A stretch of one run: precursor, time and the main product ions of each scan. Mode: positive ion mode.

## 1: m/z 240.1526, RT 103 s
```text
76.0410 / 8
86.0942 / 100
87.0907 / 10
108.0571 / 9
109.8433 / 11
110.0694 / 45
111.0751 / 9
122.0689 / 16
134.0589 / 9
156.0754 / 15
157.1344 / 13
161.1017 / 9
166.0593 / 89
167.0657 / 15
169.0284 / 8
190.1292 / 16
192.0307 / 8
205.1380 / 9
207.0675 / 10
220.0670 / 8
223.1538 / 15
229.0632 / 11
```

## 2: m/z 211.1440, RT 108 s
```text
84.9613 / 6
86.0964 / 12
98.0579 / 5
105.0688 / 7
114.0906 / 12
128.9788 / 5
138.1244 / 5
138.9599 / 6
143.9939 / 5
148.1138 / 7
151.0292 / 7
155.1527 / 6
169.0788 / 4
170.0075 / 7
171.0333 / 5
176.0534 / 7
183.1518 / 12
184.9944 / 5
185.1686 / 5
197.0140 / 7
211.1454 / 100
```

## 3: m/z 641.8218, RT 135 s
```text
110.0706 / 16
148.0854 / 5
155.0928 / 8
166.0614 / 11
207.1240 / 8
217.1182 / 40
235.1185 / 15
241.1118 / 6
252.0812 / 9
266.1248 / 10
269.1062 / 39
314.1705 / 100
315.1734 / 15
363.1772 / 11
380.1722 / 7
397.1656 / 20
398.1673 / 5
485.2399 / 19
485.7399 / 10
533.7664 / 11
534.2672 / 7
641.8222 / 51
```

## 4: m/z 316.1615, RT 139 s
```text
84.0428 / 20
84.0793 / 9
86.0946 / 13
102.0530 / 6
104.0512 / 18
112.0844 / 17
115.0844 / 5
120.0787 / 16
129.1008 / 18
130.0476 / 12
140.0787 / 5
183.1215 / 11
183.1456 / 5
188.0924 / 16
200.1478 / 17
213.0846 / 15
227.1096 / 10
229.1523 / 31
240.1309 / 11
255.1047 / 9
272.1319 / 100
273.1357 / 7
```

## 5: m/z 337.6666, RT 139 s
```text
84.0414 / 8
86.0931 / 2
110.0675 / 3
115.0834 / 3
120.0759 / 6
130.0445 / 20
136.0702 / 14
143.1126 / 78
144.1155 / 4
147.0705 / 23
171.1068 / 16
227.0936 / 13
233.1194 / 21
233.1543 / 3
234.1229 / 3
244.1199 / 100
245.1214 / 9
261.1142 / 15
268.1546 / 4
330.1661 / 2
```

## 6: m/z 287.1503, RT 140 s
```text
84.0784 / 3
86.0939 / 4
110.0676 / 5
112.0823 / 15
113.0667 / 5
115.0817 / 3
116.0657 / 100
117.0696 / 5
120.0756 / 17
121.0799 / 3
127.0814 / 15
140.0755 / 3
142.0916 / 32
155.0757 / 6
156.0873 / 5
157.1029 / 6
169.1021 / 16
186.1277 / 23
197.0966 / 9
214.1211 / 67
215.1261 / 5
217.1267 / 3
```

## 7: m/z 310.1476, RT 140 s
```text
84.0753 / 17
104.0460 / 75
105.0485 / 4
106.0422 / 4
116.0632 / 2
120.0725 / 18
129.0942 / 11
130.0777 / 11
147.1035 / 17
199.1045 / 4
217.1201 / 18
218.1225 / 2
226.1411 / 10
244.1503 / 100
245.1159 / 11
245.1490 / 11
279.0998 / 2
286.1486 / 8
300.1521 / 4
```

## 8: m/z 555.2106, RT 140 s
```text
120.0729 / 16
136.0671 / 16
245.0980 / 100
246.1011 / 11
283.1264 / 10
284.1298 / 2
311.1190 / 4
408.1520 / 3
```

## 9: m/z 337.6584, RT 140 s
```text
84.0394 / 9
84.0756 / 16
86.0911 / 21
104.0474 / 8
110.0640 / 14
120.0727 / 25
129.0941 / 12
130.0412 / 14
136.0681 / 13
143.1084 / 90
144.1120 / 10
147.0674 / 19
159.0809 / 14
166.0760 / 8
171.1015 / 19
227.0875 / 9
229.1409 / 16
233.1150 / 21
244.1142 / 100
245.1194 / 9
261.1069 / 11
272.1183 / 18
```

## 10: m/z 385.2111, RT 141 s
```text
86.0885 / 8
127.0750 / 15
143.1049 / 2
155.0676 / 13
169.1183 / 4
171.0978 / 3
215.1203 / 100
216.1241 / 8
268.1411 / 4
272.1365 / 36
273.1393 / 3
339.2101 / 3
385.2108 / 10
```

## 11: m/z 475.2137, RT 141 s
```text
86.0881 / 8
110.0612 / 14
116.0597 / 24
136.0633 / 56
169.1188 / 27
178.1175 / 11
197.1115 / 68
198.1130 / 8
215.1209 / 6
223.1359 / 15
229.1356 / 9
233.1080 / 27
251.1285 / 30
261.1003 / 40
262.1030 / 7
279.1097 / 40
280.1137 / 6
360.1602 / 49
361.1619 / 9
376.1540 / 48
377.1574 / 10
475.2142 / 100
```

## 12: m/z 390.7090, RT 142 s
```text
84.0350 / 5
84.0715 / 54
86.0868 / 15
110.0588 / 6
120.0674 / 9
129.0876 / 23
130.0360 / 12
147.0599 / 28
155.1368 / 5
169.1151 / 5
181.1133 / 6
183.1281 / 26
197.1063 / 8
197.1432 / 8
200.1540 / 5
211.1205 / 10
227.0775 / 11
244.1023 / 100
245.1028 / 11
310.1787 / 6
323.2123 / 5
341.2177 / 16
```

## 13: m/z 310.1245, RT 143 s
```text
84.0328 / 13
84.0684 / 26
86.0842 / 12
104.0383 / 94
110.0525 / 5
116.0538 / 11
120.0639 / 29
121.0648 / 5
129.0844 / 16
130.0321 / 10
130.0681 / 17
136.0554 / 7
147.0929 / 15
201.0920 / 6
217.1034 / 22
226.1248 / 6
244.1325 / 100
245.0951 / 16
245.1300 / 15
251.0880 / 9
279.0778 / 15
286.1267 / 10
```

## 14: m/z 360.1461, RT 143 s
```text
84.0684 / 2
86.0843 / 8
104.0381 / 17
110.0562 / 2
116.0539 / 5
120.0645 / 5
129.0841 / 3
155.0959 / 3
173.0852 / 2
200.1124 / 11
201.0774 / 13
213.0936 / 2
217.1045 / 13
228.1046 / 2
229.0693 / 11
229.1230 / 100
230.1265 / 11
245.0951 / 6
263.1038 / 2
360.1460 / 30
```

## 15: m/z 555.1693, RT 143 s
```text
86.0844 / 4
120.0638 / 14
129.0835 / 2
130.0312 / 2
136.0569 / 16
147.0558 / 5
183.1240 / 3
211.1148 / 4
227.0741 / 2
244.0959 / 34
245.0798 / 100
246.0823 / 9
283.1062 / 10
311.0965 / 4
408.1218 / 2
553.2585 / 16
```

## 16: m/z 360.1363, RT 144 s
```text
86.0822 / 22
104.0355 / 17
110.0521 / 4
116.0520 / 14
120.0610 / 8
129.0826 / 5
155.0923 / 4
181.0677 / 5
183.0847 / 4
200.1067 / 28
201.0721 / 13
201.1078 / 4
213.0899 / 7
217.0988 / 29
218.1016 / 5
228.0968 / 10
229.0656 / 9
229.1180 / 100
230.1208 / 12
245.0895 / 18
263.0955 / 6
360.1368 / 36
```

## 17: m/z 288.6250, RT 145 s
```text
83.0449 / 4
86.0801 / 25
93.0269 / 2
95.0423 / 3
110.0502 / 100
111.0531 / 4
116.0484 / 68
117.0510 / 4
138.0399 / 3
161.0779 / 3
178.1007 / 27
179.1030 / 2
183.1141 / 3
206.0908 / 2
223.1135 / 40
224.1149 / 5
251.1034 / 38
252.1068 / 5
```

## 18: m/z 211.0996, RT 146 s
```text
82.0483 / 1
86.0781 / 15
87.0808 / 2
98.0391 / 5
114.0659 / 5
126.0584 / 1
127.0582 / 1
138.0976 / 4
153.0326 / 1
154.0408 / 11
155.0486 / 2
155.1208 / 3
156.1247 / 1
166.0894 / 1
183.1096 / 10
184.1140 / 1
185.1148 / 1
194.0780 / 1
195.0484 / 2
195.0797 / 1
211.0997 / 100
```

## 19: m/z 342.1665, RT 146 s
```text
86.0781 / 12
183.1102 / 7
211.0993 / 11
229.1063 / 100
230.1084 / 8
342.1665 / 18
```

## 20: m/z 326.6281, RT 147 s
```text
84.0238 / 8
86.0759 / 40
101.0467 / 2
115.0592 / 3
130.0188 / 14
147.0414 / 22
169.0936 / 23
183.1065 / 2
185.1210 / 43
186.1237 / 4
191.1009 / 5
197.0818 / 15
198.0830 / 2
211.0941 / 4
213.1090 / 19
227.0493 / 16
244.0718 / 100
245.0741 / 8
310.1394 / 14
```

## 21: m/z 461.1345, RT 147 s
```text
86.0757 / 2
110.0447 / 9
157.0597 / 10
178.0919 / 4
205.0520 / 14
223.1024 / 6
229.1007 / 100
230.1032 / 10
233.0402 / 5
251.0913 / 11
```

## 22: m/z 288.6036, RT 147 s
```text
83.0385 / 3
86.0738 / 26
95.0350 / 3
110.0421 / 100
111.0448 / 5
116.0399 / 76
117.0421 / 4
138.0296 / 4
161.0667 / 4
178.0873 / 22
179.0893 / 2
183.1013 / 3
206.0748 / 3
211.0885 / 2
223.0972 / 45
224.1002 / 5
251.0847 / 55
252.0878 / 6
```

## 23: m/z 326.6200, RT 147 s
```text
84.0223 / 7
86.0735 / 42
101.0446 / 3
115.0563 / 3
116.0395 / 3
130.0154 / 16
147.0372 / 24
169.0890 / 21
185.1164 / 41
186.1189 / 3
191.0971 / 4
197.0774 / 15
198.0739 / 2
211.0898 / 4
213.1046 / 18
214.1068 / 3
227.0431 / 15
244.0655 / 100
245.0682 / 9
310.1306 / 14
```

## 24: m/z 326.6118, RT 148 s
```text
84.0192 / 16
86.0713 / 63
110.0393 / 22
116.0378 / 49
117.0407 / 13
120.0465 / 17
128.0703 / 55
130.0115 / 17
147.0330 / 26
169.0856 / 28
181.0547 / 16
185.1118 / 57
197.0715 / 14
209.0441 / 22
213.0990 / 24
217.0683 / 20
227.0355 / 29
244.0588 / 100
245.0479 / 24
310.1230 / 18
322.0947 / 18
323.0973 / 26
```

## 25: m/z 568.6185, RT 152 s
```text
84.0475 / 3
86.0630 / 6
115.0417 / 4
129.0524 / 8
133.0096 / 4
197.0531 / 3
198.0472 / 6
213.0044 / 8
226.0316 / 18
227.0339 / 2
228.0813 / 2
230.0249 / 100
231.0273 / 11
329.0552 / 3
339.0723 / 6
468.0656 / 5
```

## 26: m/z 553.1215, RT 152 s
```text
86.0627 / 5
141.0473 / 3
155.0578 / 5
183.0419 / 3
200.0623 / 13
228.0460 / 7
229.0663 / 31
230.0696 / 4
325.0622 / 5
326.0818 / 100
327.0847 / 18
```

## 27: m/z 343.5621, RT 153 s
```text
86.0613 / 23
110.0271 / 9
112.0421 / 8
116.0217 / 35
120.0309 / 27
127.0346 / 11
140.0865 / 10
142.0380 / 40
154.0327 / 8
155.0178 / 11
156.0311 / 20
157.0430 / 7
169.0394 / 22
186.0567 / 16
197.0227 / 7
214.0416 / 45
217.0434 / 9
225.0046 / 8
229.0603 / 100
230.0625 / 11
251.0472 / 8
311.0544 / 11
```

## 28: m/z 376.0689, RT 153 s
```text
86.0610 / 5
120.0312 / 30
121.0343 / 3
217.0447 / 18
218.0463 / 2
229.0607 / 100
230.0632 / 9
245.0278 / 15
376.0689 / 26
```

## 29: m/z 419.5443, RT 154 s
```text
86.0588 / 5
120.0280 / 8
127.0315 / 11
133.0029 / 7
138.0683 / 3
155.0140 / 31
183.0685 / 14
212.9935 / 13
217.0391 / 25
218.0422 / 3
230.0133 / 100
231.0170 / 9
240.0644 / 3
245.0216 / 15
252.0246 / 11
302.0198 / 3
337.0768 / 37
338.0802 / 7
365.0599 / 30
366.0631 / 5
399.0285 / 13
400.0332 / 4
```

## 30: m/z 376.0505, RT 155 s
```text
86.0567 / 5
110.0201 / 3
120.0252 / 29
121.0284 / 3
132.0408 / 2
183.0660 / 4
185.0786 / 3
217.0345 / 17
218.0365 / 2
229.0491 / 100
230.0517 / 9
245.0151 / 18
376.0506 / 22
```

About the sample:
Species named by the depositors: Homo sapiens
Acquired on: maXis
This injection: setting: aerobic; strain: Streptococcus sanguinis CC94A; medium: tryptic soy broth; extract: SPE, 100% methanol elution; method: C18 reverse phase, positive ESI, maXis Impact HD; material: culture supernatant
Title: HMP cultures full set
